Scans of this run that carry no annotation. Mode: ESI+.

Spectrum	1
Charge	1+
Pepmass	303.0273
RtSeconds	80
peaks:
- 218.9837,1000
- 233.0107,391
- 190.9888,353
- 190.0048,61
- 288.0633,34
- 162.9941,33
- 218.9590,32
- 103.8671,30
- 179.8750,30
//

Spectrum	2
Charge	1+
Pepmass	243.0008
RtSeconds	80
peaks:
- 192.9862,1000
- 220.9813,881
- 191.9895,345
- 219.9843,257
- 164.9910,244
- 155.0067,130
- 163.9943,82
- 136.9961,77
- 190.9880,49
- 162.9936,36
- 135.9995,35
//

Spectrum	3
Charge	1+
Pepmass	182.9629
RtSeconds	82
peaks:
- 162.9937,1000
- 134.9986,694
- 153.0094,391
- 144.9832,97
- 116.9878,59
- 105.0032,37
- 135.9562,37
//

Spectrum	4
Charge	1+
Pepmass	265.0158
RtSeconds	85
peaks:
- 218.9840,1000
- 190.9890,731
- 162.9940,179
- 200.9733,175
- 134.9989,106
- 172.9784,104
- 153.0096,41
//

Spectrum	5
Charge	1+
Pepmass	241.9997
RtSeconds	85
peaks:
- 190.9887,1000
- 218.9836,912
- 162.9938,282
- 153.0094,125
- 134.9988,108
//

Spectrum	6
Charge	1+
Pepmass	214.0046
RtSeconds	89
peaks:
- 193.9463,1000
- 190.9883,644
- 162.9934,569
- 165.9515,345
- 175.9358,314
- 134.9985,119
- 147.9403,83
- 153.0090,81
- 144.9831,61
- 172.9777,57
- 205.9568,36
- 203.9281,34
//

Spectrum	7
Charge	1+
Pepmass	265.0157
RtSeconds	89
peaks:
- 218.9834,1000
- 190.9884,754
- 162.9934,180
- 200.9728,168
- 172.9779,102
- 134.9984,99
- 153.0090,42
//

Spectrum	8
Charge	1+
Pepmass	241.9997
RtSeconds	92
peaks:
- 190.9890,1000
- 218.9839,928
- 162.9940,282
- 153.0096,121
- 134.9989,114
//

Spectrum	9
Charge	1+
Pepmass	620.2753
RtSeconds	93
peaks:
- 620.2758,1000
- 231.9882,172
- 216.0141,130
- 122.9246,68
- 440.2102,61
- 117.9242,50
- 540.0635,49
//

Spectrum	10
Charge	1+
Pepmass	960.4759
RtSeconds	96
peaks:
- 370.7474,1000
- 372.7448,679
- 388.7193,666
- 386.7214,523
- 456.7063,346
- 454.7086,310
- 212.8416,176
- 122.9243,147
- 470.6866,66
- 214.8383,65
- 236.9893,51
- 263.9977,51
- 231.9869,49
- 80.9080,45
//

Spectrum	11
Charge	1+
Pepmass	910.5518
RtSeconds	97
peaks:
- 122.9240,1000
- 522.6979,407
- 206.8857,397
- 212.8423,300
- 124.9226,251
- 456.7068,233
- 454.7102,226
- 366.7849,220
- 296.8040,217
- 382.7604,215
- 214.8396,206
- 696.7173,198
- 538.6741,190
//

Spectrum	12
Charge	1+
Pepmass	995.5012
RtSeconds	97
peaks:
- 122.9239,1000
- 290.8470,939
- 206.8856,726
- 212.8427,207
- 231.9864,163
- 467.6577,153
- 343.2175,135
- 131.0076,132
//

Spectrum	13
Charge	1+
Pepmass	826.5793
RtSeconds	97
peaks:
- 122.9239,1000
- 212.8421,436
- 206.8853,370
- 454.7106,352
- 214.8407,283
- 370.7458,240
- 405.8681,213
- 436.6662,209
- 366.7911,198
- 364.7894,191
- 98.9499,174
- 180.7800,157
//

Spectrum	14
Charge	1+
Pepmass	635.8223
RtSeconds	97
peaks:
- 231.9882,1000
- 216.0141,225
- 269.9441,202
- 253.9704,167
- 337.9317,79
- 214.8399,54
- 212.8423,37
//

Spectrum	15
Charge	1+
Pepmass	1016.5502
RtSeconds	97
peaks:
- 206.8855,1000
- 274.8729,623
- 122.9240,591
- 290.8471,582
- 208.8837,332
- 292.8453,287
- 276.8718,167
- 190.9117,155
- 208.9720,145
- 124.9217,107
- 358.8345,69
- 292.9336,61
- 426.8231,46
- 314.9144,42
- 344.8551,41
- 374.8092,38
- 258.9002,38
- 191.9036,35
- 366.0005,32
- 189.7763,31
//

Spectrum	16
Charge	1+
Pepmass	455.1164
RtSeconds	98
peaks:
- 455.1158,1000
- 86.9114,125
- 400.3260,115
- 450.7169,111
- 163.1871,106
- 89.9028,104
- 127.8570,94
//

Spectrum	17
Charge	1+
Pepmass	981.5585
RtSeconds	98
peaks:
- 290.8469,1000
- 206.8856,990
- 122.9240,822
- 274.8727,553
- 208.9720,359
- 292.8452,187
- 190.9113,162
- 442.7978,132
- 208.8840,115
- 426.8229,91
- 124.9218,83
- 292.9339,70
- 492.8650,70
- 201.1202,60
- 424.7652,59
- 204.1129,52
//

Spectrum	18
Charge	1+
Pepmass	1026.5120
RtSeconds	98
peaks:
- 208.9724,1000
- 122.9241,694
- 206.8857,586
- 290.8467,533
- 274.8725,333
- 292.9353,259
- 292.8467,246
- 210.9706,194
- 208.8837,174
- 378.8946,123
- 401.2331,104
- 549.9117,97
- 366.7278,92
- 186.2318,90
- 87.0406,86
- 192.9963,84
- 193.1258,82
//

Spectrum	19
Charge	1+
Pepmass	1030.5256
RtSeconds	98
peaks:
- 206.8855,1000
- 290.8473,640
- 208.9722,373
- 122.9241,290
- 274.8733,191
- 190.9115,74
- 210.9695,65
- 363.0016,59
- 192.9983,57
- 416.9363,56
- 538.0876,44
- 890.7998,42
- 633.7612,40
- 380.8458,39
- 324.7473,39
- 939.5036,36
//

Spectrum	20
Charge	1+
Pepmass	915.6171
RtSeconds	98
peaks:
- 208.9725,1000
- 206.8858,200
- 122.9241,191
- 292.9342,150
- 210.9709,101
- 274.8737,98
- 208.8841,84
- 192.9982,83
- 290.8478,79
- 378.9832,75
- 330.8904,65
- 314.9162,65
- 276.9610,50
- 246.9289,44
- 416.9392,42
- 292.8465,40
- 124.9224,39
- 298.9428,36
- 376.8962,31
//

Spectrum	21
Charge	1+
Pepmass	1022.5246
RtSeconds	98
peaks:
- 208.9722,1000
- 210.9698,164
- 192.9982,121
- 363.0101,119
- 378.9823,110
- 122.9247,85
- 903.2018,61
- 400.9649,56
- 454.9028,54
- 85.8900,53
- 209.9747,52
- 294.1287,51
- 127.0110,50
- 243.1887,50
- 387.1367,49
//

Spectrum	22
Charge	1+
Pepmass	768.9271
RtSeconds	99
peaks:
- 208.9723,1000
- 344.9983,266
- 192.9984,240
- 363.0082,56
- 210.9706,43
- 384.9898,37
//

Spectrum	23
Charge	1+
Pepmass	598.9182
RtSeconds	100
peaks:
- 208.9724,1000
- 344.9983,610
- 192.9985,342
- 210.9704,38
- 191.9454,36
//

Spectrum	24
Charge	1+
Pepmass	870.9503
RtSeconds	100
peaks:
- 208.9722,1000
- 192.9982,230
- 363.0081,86
- 210.9703,70
- 400.9644,58
- 378.9819,47
//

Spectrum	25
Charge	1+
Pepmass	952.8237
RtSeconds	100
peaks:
- 208.9724,1000
- 210.9709,172
- 192.9983,122
- 378.9825,114
- 363.0096,71
- 344.9989,60
- 400.9640,49
- 208.9498,45
- 416.9352,39
- 209.9746,37
- 761.9731,31
//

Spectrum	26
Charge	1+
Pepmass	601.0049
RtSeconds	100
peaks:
- 208.9724,1000
- 192.9984,987
- 210.9704,154
- 346.9970,117
- 344.9978,105
- 347.0366,54
- 177.0244,48
//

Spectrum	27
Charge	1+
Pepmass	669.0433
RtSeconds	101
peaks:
- 208.9722,1000
- 192.9983,673
- 344.9980,367
- 329.0239,250
//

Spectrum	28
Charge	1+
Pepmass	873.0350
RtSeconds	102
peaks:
- 208.9724,1000
- 192.9985,251
- 363.0085,89
- 381.0819,88
- 210.9707,84
- 752.7031,35
//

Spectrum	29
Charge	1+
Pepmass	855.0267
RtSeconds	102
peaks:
- 208.9724,1000
- 344.9987,337
- 208.9498,54
- 472.5779,32
- 381.0829,32
//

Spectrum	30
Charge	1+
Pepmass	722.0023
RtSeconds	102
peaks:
- 210.9704,1000
- 208.9722,717
- 381.0788,348
- 209.9752,62
- 285.2860,62
- 666.9669,61
- 167.1753,58
- 540.6126,55
- 277.1600,54
//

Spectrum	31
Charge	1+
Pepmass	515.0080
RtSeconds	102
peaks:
- 344.9986,1000
- 208.9721,925
- 276.8051,68
- 191.9462,66
- 234.7617,62
- 237.3003,58
- 145.0060,53
//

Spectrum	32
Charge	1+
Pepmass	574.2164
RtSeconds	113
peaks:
- 150.0583,1000
- 133.0315,443
- 104.0525,325
- 131.0700,101
- 132.1015,35
- 102.0545,32
//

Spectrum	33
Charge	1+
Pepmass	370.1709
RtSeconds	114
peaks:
- 86.0960,1000
- 132.1014,581
- 173.5177,106
- 173.4980,73
//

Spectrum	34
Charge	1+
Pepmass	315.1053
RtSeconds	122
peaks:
- 315.1049,1000
- 107.0488,105
- 153.0533,37
- 83.9030,34
//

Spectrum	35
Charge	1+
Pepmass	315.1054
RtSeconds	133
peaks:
- 315.1049,1000
- 107.0486,187
- 114.9005,48
- 153.0531,40
//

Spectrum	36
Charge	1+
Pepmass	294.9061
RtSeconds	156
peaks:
- 294.9058,1000
- 173.5019,234
- 173.5200,126
- 152.3653,62
- 130.1678,61
- 102.1686,58
- 92.7650,57
- 240.3989,54
- 80.0981,54
- 243.5846,54
//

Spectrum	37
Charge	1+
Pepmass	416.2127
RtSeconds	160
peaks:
- 150.0545,1000
- 152.0562,478
- 168.0653,185
- 118.0863,48
- 350.0689,43
- 308.1194,41
- 132.1010,40
- 138.0114,36
//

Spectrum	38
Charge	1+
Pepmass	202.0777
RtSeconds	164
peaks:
- 86.0959,1000
- 173.5110,140
//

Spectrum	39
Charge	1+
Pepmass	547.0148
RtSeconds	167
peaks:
- 372.9982,1000
- 354.9868,864
- 310.9975,835
- 336.9769,382
- 216.9918,349
- 329.0085,345
- 283.0024,329
- 239.0131,302
- 235.0024,247
- 267.0081,198
- 301.0129,173
- 292.9880,130
- 264.9920,90
- 173.0017,87
- 285.0201,83
- 257.0224,67
- 178.1147,56
- 191.0146,55
- 123.9853,43
//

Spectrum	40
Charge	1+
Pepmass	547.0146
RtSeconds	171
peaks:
- 372.9984,1000
- 310.9977,939
- 354.9875,824
- 329.0085,434
- 336.9771,421
- 283.0027,345
- 235.0027,309
- 216.9918,295
- 267.0087,277
- 239.0133,191
- 292.9865,138
- 301.0129,116
- 264.9918,110
- 257.0229,94
- 285.0191,64
- 191.0127,59
- 139.0021,46
- 536.1698,45
- 163.0171,40
- 407.4003,39
- 136.9767,39
//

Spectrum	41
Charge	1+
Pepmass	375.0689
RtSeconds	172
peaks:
- 299.0911,1000
- 283.0959,555
- 311.0909,425
- 329.1016,246
- 268.0726,197
- 251.0699,159
- 285.0757,134
- 240.0783,126
- 279.0644,125
- 239.0705,85
- 211.0745,83
- 208.0514,61
- 175.0391,55
- 177.0553,54
- 163.0385,51
- 205.0489,51
- 236.0442,40
- 219.0440,40
- 301.1079,39
- 137.0599,39
- 296.0676,38
- 145.0452,33
- 191.1702,32
- 345.9782,31
//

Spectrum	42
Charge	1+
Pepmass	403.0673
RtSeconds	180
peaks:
- 241.0136,1000
- 173.4997,260
- 173.5188,178
- 195.0091,80
- 202.8471,52
- 84.7510,51
//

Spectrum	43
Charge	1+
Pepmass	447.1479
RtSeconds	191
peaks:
- 285.0754,1000
- 447.1472,838
- 315.1028,105
- 254.9304,44
//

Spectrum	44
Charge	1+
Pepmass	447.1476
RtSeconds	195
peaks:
- 447.1470,1000
- 285.0753,566
- 315.1043,100
- 315.2124,26
- 206.8826,24
//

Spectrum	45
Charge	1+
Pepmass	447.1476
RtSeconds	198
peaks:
- 447.1467,1000
- 285.0750,379
- 315.1043,108
- 288.1028,17
- 225.0465,15
- 157.0995,15
- 127.8291,14
//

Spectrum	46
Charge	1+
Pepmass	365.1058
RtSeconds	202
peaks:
- 206.0443,1000
- 178.0495,424
- 173.5046,202
- 98.2932,38
- 313.4528,37
- 98.2681,34
- 127.5104,34
- 97.0638,31
- 160.7401,31
//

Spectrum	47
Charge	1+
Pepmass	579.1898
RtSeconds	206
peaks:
- 579.1889,1000
- 315.1063,123
- 242.9647,46
- 108.8951,42
//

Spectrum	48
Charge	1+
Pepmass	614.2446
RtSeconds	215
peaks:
- 120.0803,1000
- 166.0860,855
- 137.0598,47
- 149.0601,42
//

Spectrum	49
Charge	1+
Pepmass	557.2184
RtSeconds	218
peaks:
- 133.0602,1000
- 87.0549,131
- 131.0692,85
- 102.0668,55
//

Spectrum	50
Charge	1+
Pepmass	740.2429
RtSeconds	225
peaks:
- 195.0649,1000
- 153.0542,313
- 122.0266,162
- 190.9157,33
//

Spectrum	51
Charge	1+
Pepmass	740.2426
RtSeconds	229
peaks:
- 195.0647,1000
- 153.0541,373
- 173.5148,269
- 122.0264,111
- 173.4963,99
- 90.6199,39
- 112.3416,38
- 137.7210,38
//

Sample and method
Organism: Sorghum bicolor
Instrument: Orbitrap Fusion
Study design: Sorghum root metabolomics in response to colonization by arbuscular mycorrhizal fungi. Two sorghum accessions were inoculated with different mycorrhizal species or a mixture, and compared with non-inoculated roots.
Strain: accession PI29
Method: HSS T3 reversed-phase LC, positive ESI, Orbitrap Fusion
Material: root
Dataset: Sorghum Root Metabolomics
Keywords: Sorghum, root, plant
